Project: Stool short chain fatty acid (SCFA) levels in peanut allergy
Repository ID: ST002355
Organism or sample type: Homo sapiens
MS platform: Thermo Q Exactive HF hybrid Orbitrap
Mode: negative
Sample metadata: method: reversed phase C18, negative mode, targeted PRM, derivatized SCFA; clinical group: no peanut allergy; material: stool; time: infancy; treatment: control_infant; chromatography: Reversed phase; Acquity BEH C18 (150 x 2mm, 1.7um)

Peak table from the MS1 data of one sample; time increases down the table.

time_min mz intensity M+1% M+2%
4.45 181.0161 1.1e4 - -
4.45 166.0139 1.1e4 - -
4.45 211.9144 6.7e3 - -
4.45 182.9882 5.8e3 - -
4.46 235.9906 2.1e4 - -
4.46 192.8901 7.0e3 - -
4.46 154.9180 2.4e4 - -
4.46 320.9042 1.9e4 - -
4.46 301.0311 1.1e4 - -
4.46 184.8954 8.6e3 - -
4.46 351.9174 7.2e3 - -
4.46 249.9424 7.1e3 - -
4.46 222.0885 6.5e3 - -
4.47 295.1053 1.4e4 - -
4.47 415.8674 1.2e4 - -
4.47 363.8894 8.7e3 - -
4.47 188.9490 8.3e3 - -
4.47 164.0347 6.1e3 - -
4.47 174.9967 2.3e4 - -
4.47 230.8871 1.6e4 - -
4.47 272.9547 9.9e3 - -
4.47 323.9388 9.2e3 - -
4.47 226.9005 8.5e3 - -
4.47 183.9128 8.4e3 - -
4.47 291.8751 7.1e3 - -
4.47 218.9634 6.5e3 - -
4.47 184.8968 6.4e3 - -
4.48 259.9198 7.6e3 - -
4.48 401.9264 6.5e3 - -
4.48 363.8766 5.8e3 - -
4.48 158.0145 9.2e3 - -
4.48 483.8551 6.8e3 - -
4.49 166.9073 2.3e4 - -
4.49 204.9665 1.9e4 - -
4.49 160.8414 1.7e4 - -
4.49 216.9666 1.2e4 - -
4.49 355.8940 9.1e3 - -
4.49 226.8978 9.0e3 - -
4.49 225.0078 8.1e3 - -
4.49 216.9189 6.7e3 - -
4.49 184.9183 1.8e4 - -
4.49 264.9290 7.6e3 - -
4.49 168.9055 1.1e4 - -
4.49 180.8122 8.3e3 - -
4.49 341.9063 8.0e3 - -
4.49 223.9181 7.2e3 - -
4.49 231.8538 6.2e3 - -
4.49 433.8375 6.2e3 - -
4.49 186.8877 5.6e3 - -
4.50 289.0243 1.5e4 - -
4.50 468.0881 1.2e4 - -
4.50 159.8594 7.4e3 - -
4.50 185.0428 6.9e3 - -
4.50 274.9608 6.1e3 - -
4.50 156.9246 5.6e3 - -
4.50 174.9143 2.3e4 - -
4.50 188.9072 1.6e4 - -
4.50 189.0529 1.0e4 - -
4.50 178.9724 5.6e3 - -
4.51 235.8616 2.0e4 - -
4.51 194.9884 1.2e4 - -
4.51 354.8963 1.0e4 - -
4.51 236.9124 8.5e3 - -
4.51 237.9078 7.8e3 - -
4.51 380.0832 7.0e3 - -
4.51 354.8586 6.0e3 - -
4.51 166.0136 9.8e3 - -
4.51 312.0956 7.7e3 - -
4.51 255.9222 6.7e3 - -
4.51 319.8896 6.1e3 - -
4.52 329.0858 2.3e4 - -
4.52 199.8991 2.3e4 - -
4.52 334.0777 1.4e4 - -
4.52 302.0668 1.1e4 - -
4.52 174.9335 7.1e3 - -
4.52 171.9405 5.7e3 - -
4.53 223.0838 1.5e4 - -
4.53 195.9244 9.0e3 - -
4.53 211.9143 7.8e3 - -
4.53 460.8579 7.4e3 - -
4.53 344.9797 6.9e3 - -
4.53 267.9092 5.7e3 - -
4.53 401.8832 8.3e3 - -
4.53 420.9076 6.0e3 - -
4.53 290.9717 5.6e3 - -
4.53 387.8346 4.8e3 - -
4.53 222.8859 7.0e3 - -
4.53 150.9337 6.8e3 - -
4.53 243.0109 6.4e3 - -
4.53 164.0347 5.7e3 - -
4.54 199.8993 2.6e4 - -
4.54 166.0139 9.9e3 - -
4.54 259.9197 5.6e3 - -
4.54 235.9907 2.1e4 - -
4.54 181.0160 1.2e4 - -
4.54 353.8572 1.1e4 - -
4.54 277.9371 8.9e3 - -
4.54 284.9549 6.7e3 - -
4.54 483.8550 6.1e3 - -
4.54 208.9735 5.5e3 - -
4.55 174.9969 2.3e4 - -
4.55 293.0616 1.5e4 - -
4.55 363.8765 7.4e3 - -
4.55 320.8718 6.2e3 - -
4.55 213.8875 6.2e3 - -
4.55 324.9431 4.9e3 - -
4.55 211.9080 5.9e3 - -
4.56 183.9128 7.5e3 - -
4.56 154.9459 5.8e3 - -
4.56 336.8912 5.6e3 - -
4.56 338.8597 5.1e3 - -
4.56 199.9394 1.2e4 - -
4.56 265.9281 5.5e3 - -
4.57 216.9189 6.1e3 - -
4.57 288.9016 6.0e3 - -
4.57 292.8708 6.0e3 - -
4.57 236.9124 7.0e3 - -
4.57 177.9517 5.0e3 - -
4.58 334.9119 2.9e4 - -
4.58 323.9388 6.4e3 - -
4.58 199.0973 5.9e3 - -
4.58 154.9230 5.8e3 - -
4.58 434.8749 5.0e3 - -
4.59 154.8978 1.1e4 - -
4.59 180.8126 8.0e3 - -
4.59 226.9001 7.3e3 - -
4.59 282.8803 6.8e3 - -
4.59 184.8951 6.8e3 - -
4.59 240.9249 6.2e3 - -
4.59 318.9528 5.4e3 - -
4.59 186.9336 7.2e3 - -
4.59 189.8886 6.6e3 - -
4.60 174.9144 2.4e4 - -
4.60 235.8617 2.0e4 - -
4.60 343.8942 1.0e4 - -
4.60 237.8977 9.4e3 - -
4.60 162.9819 7.8e3 - -
4.60 384.8758 7.7e3 - -
4.60 158.8924 7.2e3 - -
4.60 319.8896 6.8e3 - -
4.60 305.8612 6.8e3 - -
4.60 254.9419 5.7e3 - -
4.60 362.9033 5.6e3 - -
4.60 422.9458 5.4e3 - -
4.60 231.9557 5.4e3 - -
4.60 181.9170 1.2e4 - -
4.60 185.0428 5.9e3 - -
4.61 199.8990 1.6e4 - -
4.61 322.0799 8.0e3 - -
4.61 357.8581 6.5e3 - -
4.61 155.8735 6.4e3 - -
4.61 290.9717 6.0e3 - -
4.61 195.9274 5.4e3 - -
4.61 324.9088 7.1e3 - -
4.61 470.2531 2.0e4 - -
4.61 204.9367 7.6e3 - -
4.61 363.8894 7.3e3 - -
4.61 291.8751 6.7e3 - -
4.62 339.9124 9.8e3 - -
4.62 306.8595 6.9e3 - -
4.62 192.8902 6.4e3 - -
4.62 441.8935 5.6e3 - -
4.62 223.9022 1.2e4 - -
4.62 157.8624 6.1e3 - -
4.62 174.9335 5.2e3 - -
4.63 207.9846 7.5e3 - -
4.63 219.8454 5.8e3 - -
4.63 475.8606 4.8e3 - -
4.63 267.9092 6.2e3 - -
4.63 227.9669 5.5e3 - -
4.64 166.0139 9.2e3 - -
4.64 181.0160 8.5e3 - -
4.64 271.9248 6.4e3 - -
4.64 310.8582 5.2e3 - -
4.64 174.9957 1.7e4 - -
4.64 156.9246 8.0e3 - -
4.64 356.9415 7.1e3 - -
4.64 401.8836 6.1e3 - -
4.64 324.9431 5.9e3 - -
4.65 224.9134 1.6e4 - -
4.65 259.9197 7.6e3 - -
4.65 182.9456 7.2e3 - -
4.65 288.9152 6.3e3 - -
4.65 242.8764 6.2e3 - -
4.65 213.8875 5.6e3 - -
4.65 182.9882 5.5e3 - -
4.65 189.8887 5.5e3 - -
4.65 231.8716 4.9e3 - -
4.65 278.8537 7.5e3 - -
4.65 177.9518 5.8e3 - -
4.65 385.8686 5.4e3 - -
4.65 283.9546 5.2e3 - -
4.65 155.0706 4.9e3 - -
4.65 166.9427 8.8e3 - -
4.65 195.9068 5.6e3 - -
4.66 158.8924 7.2e3 - -
4.66 215.9265 6.5e3 - -
4.66 481.8775 6.5e3 - -
4.66 318.9528 5.3e3 - -
4.67 274.9608 6.0e3 - -
4.67 329.8391 5.9e3 - -
4.68 199.8994 2.3e4 - -
4.69 278.9716 7.7e3 - -
4.69 322.0799 6.5e3 - -
4.69 264.8728 5.3e3 - -
4.69 174.9966 2.2e4 - -
4.69 235.9905 1.9e4 - -
4.69 254.0786 1.3e4 - -
4.69 181.0157 1.2e4 - -
4.69 226.9114 6.9e3 - -
4.69 243.0105 6.8e3 - -
4.69 240.9031 6.7e3 - -
4.69 209.9292 6.5e3 - -
4.69 207.9759 6.4e3 - -
4.69 214.9486 5.7e3 - -
4.69 338.8597 5.2e3 - -
4.69 308.9076 5.1e3 - -
4.69 207.9840 8.9e3 - -
4.69 287.9131 7.5e3 - -
4.69 324.9087 5.7e3 - -
4.69 271.9023 5.7e3 - -
4.69 323.9387 5.5e3 - -
4.69 460.8578 5.3e3 - -
4.69 227.9669 5.1e3 - -
4.70 342.9482 8.0e3 - -
4.70 226.9004 7.8e3 - -
4.70 296.8908 5.5e3 - -
4.70 365.9030 7.0e3 - -
4.70 161.8934 6.9e3 - -
4.70 181.9265 5.9e3 - -
4.71 234.7616 7.1e3 - -
4.71 433.8375 6.0e3 - -
4.71 155.0706 5.9e3 - -
4.71 168.9197 5.2e3 - -
4.71 199.8992 1.9e4 - -
4.71 438.8746 7.3e3 - -
4.71 383.8522 7.0e3 - -
4.72 166.0137 6.9e3 - -
4.72 391.8888 5.8e3 - -
4.72 222.0885 5.6e3 - -
4.72 180.8126 7.2e3 - -
4.72 211.9080 5.8e3 - -
4.72 256.9375 5.3e3 - -
4.72 203.0559 2.1e4 - -
4.72 166.0137 8.4e3 - -
4.72 339.0316 6.3e3 - -
4.72 195.9247 5.9e3 - -
4.73 244.8884 8.2e3 - -
4.73 249.9422 6.6e3 - -
4.73 395.9621 6.4e3 - -
4.73 174.9143 2.4e4 - -
4.73 271.0441 1.9e4 - -
4.73 180.0410 7.0e3 - -
4.73 242.8763 6.8e3 - -
4.73 188.9489 6.4e3 - -
4.73 226.9114 6.3e3 - -
4.73 273.0483 5.6e3 - -
4.73 266.9101 5.2e3 - -
4.74 231.8714 6.1e3 - -
4.74 210.9293 5.1e3 - -
4.75 281.8553 8.0e3 - -
4.75 354.0950 6.1e3 - -
4.75 284.9548 6.0e3 - -
4.75 445.1851 1.1e4 - -
4.75 464.8795 1.1e4 - -
4.75 274.9608 6.3e3 - -
4.75 356.9247 6.0e3 - -
4.75 209.0665 6.0e3 - -
4.75 435.8948 5.5e3 - -
4.75 292.8708 5.4e3 - -
4.75 224.8830 5.2e3 - -
4.75 164.0348 5.2e3 - -
4.76 495.8471 1.2e4 - -
4.76 389.8924 9.6e3 - -
4.76 226.9003 9.0e3 - -
4.76 423.8437 8.6e3 - -
4.76 300.9197 7.4e3 - -
4.76 297.9756 7.0e3 - -
4.76 250.8844 6.7e3 - -
4.76 289.8907 6.2e3 - -
4.76 190.9043 5.4e3 - -
4.76 272.9447 5.0e3 - -
4.77 174.9335 6.8e3 - -
4.77 244.9605 5.4e3 - -
4.77 433.8375 5.1e3 - -
4.77 357.8528 4.8e3 - -
4.77 192.9324 7.7e3 - -
4.77 237.9562 5.0e3 - -
4.77 222.9195 4.9e3 - -
4.77 156.9246 6.6e3 - -
4.77 195.9068 5.7e3 - -
4.78 236.9124 6.5e3 - -
4.78 362.9033 5.4e3 - -
4.79 199.8993 1.7e4 - -
4.79 400.9101 5.3e3 - -
4.79 306.8595 5.2e3 - -
4.79 216.9189 7.2e3 - -
4.79 447.9103 6.9e3 - -
4.79 162.9819 6.3e3 - -
4.80 186.9336 7.7e3 - -
4.80 178.9724 5.1e3 - -
4.80 224.0677 1.8e4 - -
4.80 284.9325 5.2e3 - -
4.81 396.8826 8.5e3 - -
4.81 159.8862 7.6e3 - -
4.81 344.9798 5.8e3 - -
4.81 441.8935 5.5e3 - -
4.81 207.9759 5.0e3 - -
4.81 220.9129 5.9e3 - -
4.81 208.9736 5.5e3 - -
4.81 421.0471 1.3e4 - -
4.81 218.9634 6.5e3 - -
4.82 174.9960 2.2e4 - -
4.82 207.9840 8.9e3 - -
4.82 332.9327 7.2e3 - -
4.82 185.0428 5.8e3 - -
4.82 270.9490 5.4e3 - -
4.82 365.8899 1.1e4 - -
4.82 177.9518 6.9e3 - -
4.82 244.8884 6.7e3 - -
4.83 300.9197 7.7e3 - -
4.83 383.8521 6.3e3 - -
4.83 166.0137 6.1e3 - -
4.83 288.9151 5.9e3 - -
4.83 192.8902 5.1e3 - -
4.83 168.0021 9.6e3 - -
4.83 384.8758 6.1e3 - -
4.83 209.9291 6.0e3 - -
4.84 210.8839 6.0e3 - -
4.84 237.9562 5.5e3 - -
4.84 483.8550 5.1e3 - -
4.84 254.9419 8.0e3 - -
4.84 158.8924 6.6e3 - -
4.84 230.9001 6.3e3 - -
4.84 305.8613 5.9e3 - -
4.84 274.9608 5.7e3 - -
4.84 422.9457 5.5e3 - -
4.84 190.9043 5.3e3 - -
4.85 168.9056 9.6e3 - -
4.85 180.8129 7.0e3 - -
4.85 159.8861 6.9e3 - -
4.85 265.9281 5.9e3 - -
4.85 390.8926 5.2e3 - -
4.85 352.9200 6.1e3 - -
4.85 272.9447 6.0e3 - -
4.85 156.9246 5.9e3 - -
4.86 363.8894 9.0e3 - -
4.86 325.8628 8.6e3 - -
4.86 353.8569 8.4e3 - -
4.86 341.9063 5.4e3 - -
4.86 288.9015 4.9e3 - -
4.86 174.9335 4.8e3 - -
4.86 281.8553 7.0e3 - -
4.86 284.9549 5.7e3 - -
4.86 238.8712 5.2e3 - -
4.87 199.8993 1.7e4 - -
4.87 244.9604 6.0e3 - -
4.87 222.9195 5.8e3 - -
4.87 155.0343 5.7e3 - -
4.87 250.8844 5.3e3 - -
4.87 228.9637 7.2e3 - -
4.87 215.9265 7.2e3 - -
4.87 199.0973 6.4e3 - -
4.88 303.9325 6.9e3 - -
4.88 344.9796 6.2e3 - -
4.88 226.9005 6.9e3 - -
4.88 199.9211 6.6e3 - -
4.88 207.9759 5.9e3 - -
4.88 481.8776 5.5e3 - -
4.88 354.8961 7.6e3 - -
4.88 243.0108 7.3e3 - -
4.88 240.9249 7.0e3 - -
4.88 177.9518 5.3e3 - -
4.88 292.8708 4.9e3 - -
4.89 174.9966 2.4e4 - -
4.89 235.9906 1.8e4 - -
4.89 199.8994 1.6e4 - -
4.89 181.0159 1.2e4 - -
4.89 264.8728 6.3e3 - -
4.89 166.0132 5.5e3 - -
4.89 249.0307 4.9e3 - -
4.89 173.1179 8.2e3 - -
4.89 289.8908 5.8e3 - -
4.89 230.9001 5.1e3 - -
4.90 159.8861 5.9e3 - -
4.90 155.0707 5.8e3 - -
4.90 278.8538 5.2e3 - -
4.90 356.9248 4.9e3 - -
4.90 207.9843 9.3e3 - -
4.90 323.9389 8.2e3 - -
4.90 384.8851 5.4e3 - -
4.91 216.9371 5.4e3 - -
4.91 441.8934 5.0e3 - -
4.91 161.8934 6.3e3 - -
4.92 445.1851 2.7e4 25 -
4.92 411.8556 7.7e3 - -
4.92 363.8896 6.5e3 - -
4.92 332.9327 6.1e3 - -
4.92 180.0410 6.1e3 - -
4.92 222.9062 6.7e3 - -
